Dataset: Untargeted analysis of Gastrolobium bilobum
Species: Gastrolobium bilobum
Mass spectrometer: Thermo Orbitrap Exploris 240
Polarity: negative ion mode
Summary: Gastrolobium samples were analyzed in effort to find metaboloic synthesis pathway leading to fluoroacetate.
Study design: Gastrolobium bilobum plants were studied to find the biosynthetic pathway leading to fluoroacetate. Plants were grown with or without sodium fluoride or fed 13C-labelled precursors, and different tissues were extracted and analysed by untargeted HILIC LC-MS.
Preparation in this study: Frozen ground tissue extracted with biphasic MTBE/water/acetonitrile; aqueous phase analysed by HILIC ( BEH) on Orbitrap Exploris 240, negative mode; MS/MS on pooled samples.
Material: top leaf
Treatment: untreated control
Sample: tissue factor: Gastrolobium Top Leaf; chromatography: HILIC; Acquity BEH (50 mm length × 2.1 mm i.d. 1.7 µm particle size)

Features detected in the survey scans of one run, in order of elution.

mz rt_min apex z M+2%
727.1732 1.46 5.7e4 - -
168.0666 1.46 6.9e4 - -
362.8754 1.46 5.6e4 - -
161.0819 1.46 8.5e4 - -
99.0087 1.47 6.2e5 - -
175.0248 1.47 2.7e5 - -
112.9879 1.47 1.7e5 - -
423.1121 1.47 8.0e4 - -
272.0889 1.47 7.5e4 - -
273.0253 1.47 4.4e5 1 -
342.2399 1.47 8.7e4 - -
191.0197 1.48 4.0e5 - -
737.1541 1.48 8.1e4 - -
355.1036 1.48 2.0e5 1 -
343.1398 1.48 1.5e5 - -
175.0612 1.48 6.7e5 1 -
669.1671 1.48 3.8e5 1 -
69.2409 1.48 3.6e5 - -
69.3524 1.48 1.0e5 - -
337.0929 1.48 7.7e4 - -
189.0768 1.48 6.8e4 - -
263.9380 1.48 1.4e5 - -
190.0357 1.48 9.7e4 - -
701.1733 1.48 9.3e4 1 -
187.0976 1.48 8.9e4 - -
204.0878 1.49 2.2e5 - -
205.9324 1.49 1.3e5 - -
142.8966 1.49 5.4e4 - -
251.0208 1.49 3.1e5 1 -
388.0921 1.49 2.7e5 1 -
371.1018 1.49 1.9e5 - -
174.9029 1.49 1.2e5 - -
174.0126 1.49 9.3e4 - -
361.0730 1.49 8.4e4 - -
236.0412 1.49 6.5e4 - -
168.9810 1.49 6.3e4 - -
261.0003 1.49 4.4e5 - -
212.9059 1.49 9.2e4 - -
197.0287 1.49 7.3e4 - -
178.9448 1.49 7.3e4 - -
79.0086 1.49 6.4e4 - -
222.9347 1.50 4.1e5 - -
237.9387 1.50 1.3e5 - -
215.0392 1.50 1.2e5 - -
254.9410 1.50 5.9e4 - -
238.0287 1.50 6.6e4 - -
577.1354 1.50 6.4e4 - -
123.0099 1.50 6.0e4 - -
450.1618 1.50 3.6e5 1 -
78.0077 1.50 2.0e5 - -
423.1429 1.50 1.2e5 - -
501.1595 1.50 9.2e4 - -
144.9918 1.50 8.7e4 - -
122.9755 1.50 5.7e4 - -
85.0295 1.50 1.1e5 - -
290.9223 1.50 7.5e4 - -
165.0226 1.51 1.8e5 - -
98.9068 1.51 1.5e5 - -
68.9957 1.51 1.5e5 - -
176.9006 1.51 7.2e4 - -
421.1365 1.51 1.4e5 - -
130.0510 1.51 8.9e4 - -
100.9050 1.51 5.5e4 - -
235.0823 1.51 2.1e5 - -
94.9807 1.51 1.2e5 - -
390.1077 1.51 6.3e4 - -
322.0782 1.51 6.3e4 - -
173.0455 1.51 5.4e4 - -
449.2028 1.52 2.7e5 1 -
159.8868 1.52 5.6e4 - -
184.0615 1.52 3.3e5 - -
656.1469 1.52 1.3e5 - -
306.0161 1.52 1.2e5 - -
166.0509 1.52 1.0e5 - -
376.0885 1.52 6.2e4 - -
254.0087 1.52 5.7e4 - -
75.0087 1.52 1.3e5 - -
629.1281 1.52 1.1e5 - -
188.0353 1.52 2.6e5 - -
321.0465 1.52 5.8e4 - -
182.9778 1.53 6.4e4 - -
199.0378 1.53 1.5e5 - -
190.8424 1.53 1.1e5 - -
589.1572 1.53 8.4e4 - -
194.9886 1.53 6.8e4 - -
209.0666 1.53 1.1e5 - -
221.0667 1.53 7.8e4 - -
145.0142 1.53 7.7e4 - -
324.0922 1.53 6.9e4 - -
175.0248 1.53 2.4e5 - -
208.0614 1.53 6.1e4 - -
252.0513 1.53 5.8e4 - -
227.9998 1.54 2.8e5 - -
212.9792 1.54 1.8e5 - -
287.0020 1.54 1.2e5 - -
257.0433 1.54 1.1e5 - -
231.9164 1.54 7.9e4 - -
201.0349 1.54 6.2e4 - -
181.0177 1.54 3.4e5 - -
323.0886 1.54 3.1e5 - -
